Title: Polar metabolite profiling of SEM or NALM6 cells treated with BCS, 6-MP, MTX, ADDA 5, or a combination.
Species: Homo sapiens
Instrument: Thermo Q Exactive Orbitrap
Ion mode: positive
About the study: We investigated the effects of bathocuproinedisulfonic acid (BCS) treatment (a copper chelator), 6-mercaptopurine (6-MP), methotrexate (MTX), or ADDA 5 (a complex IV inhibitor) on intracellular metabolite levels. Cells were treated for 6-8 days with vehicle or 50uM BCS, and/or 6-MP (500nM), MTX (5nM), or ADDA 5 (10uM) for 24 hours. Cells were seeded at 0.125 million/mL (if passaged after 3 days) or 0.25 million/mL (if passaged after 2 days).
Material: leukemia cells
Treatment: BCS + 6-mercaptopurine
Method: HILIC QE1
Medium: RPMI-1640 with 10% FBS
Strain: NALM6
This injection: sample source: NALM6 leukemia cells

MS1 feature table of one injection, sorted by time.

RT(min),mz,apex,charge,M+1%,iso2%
15.44,123.100,5.4e4,-,-,-
15.44,180.109,5.1e4,-,-,-
15.44,157.061,4.7e4,-,-,-
15.44,120.023,4.6e4,-,-,-
15.44,135.055,4.0e4,-,-,-
15.44,128.082,3.9e4,-,-,-
15.44,242.065,3.9e4,-,-,-
15.44,216.195,3.8e4,-,-,-
15.44,169.133,3.8e4,-,-,-
15.44,122.060,3.5e4,-,-,-
15.44,190.034,3.5e4,-,-,-
15.44,215.139,3.1e4,-,-,-
15.44,202.017,3.1e4,-,-,-
15.44,118.122,2.9e4,-,-,-
15.44,250.178,2.9e4,-,-,-
15.50,710.076,4.3e4,-,-,-
15.50,448.232,4.0e4,-,-,-
15.50,248.091,2.8e4,-,-,-
15.53,101.076,5.9e4,-,-,-
15.53,363.010,5.0e4,-,-,-
15.53,123.091,4.8e4,-,-,-
15.53,445.382,4.7e4,-,-,-
15.53,130.086,4.3e4,-,-,-
15.53,196.133,4.2e4,-,-,-
15.53,118.090,4.1e4,-,-,-
15.53,211.078,3.4e4,-,-,-
15.53,348.065,3.2e4,-,-,-
15.55,749.993,1.1e5,1,35,-
15.55,449.337,9.5e4,-,-,-
15.55,260.185,4.5e4,-,-,-
15.55,190.061,3.6e4,-,-,-
15.55,193.133,3.4e4,-,-,-
15.58,207.097,1.6e5,-,-,-
15.58,101.074,1.1e5,-,-,-
15.58,154.122,4.6e4,-,-,-
15.58,438.841,3.5e4,-,-,-
15.61,298.994,3.9e4,-,-,-
15.61,244.154,3.5e4,-,-,-
15.61,183.040,3.3e4,-,-,-
15.63,100.039,4.1e4,-,-,-
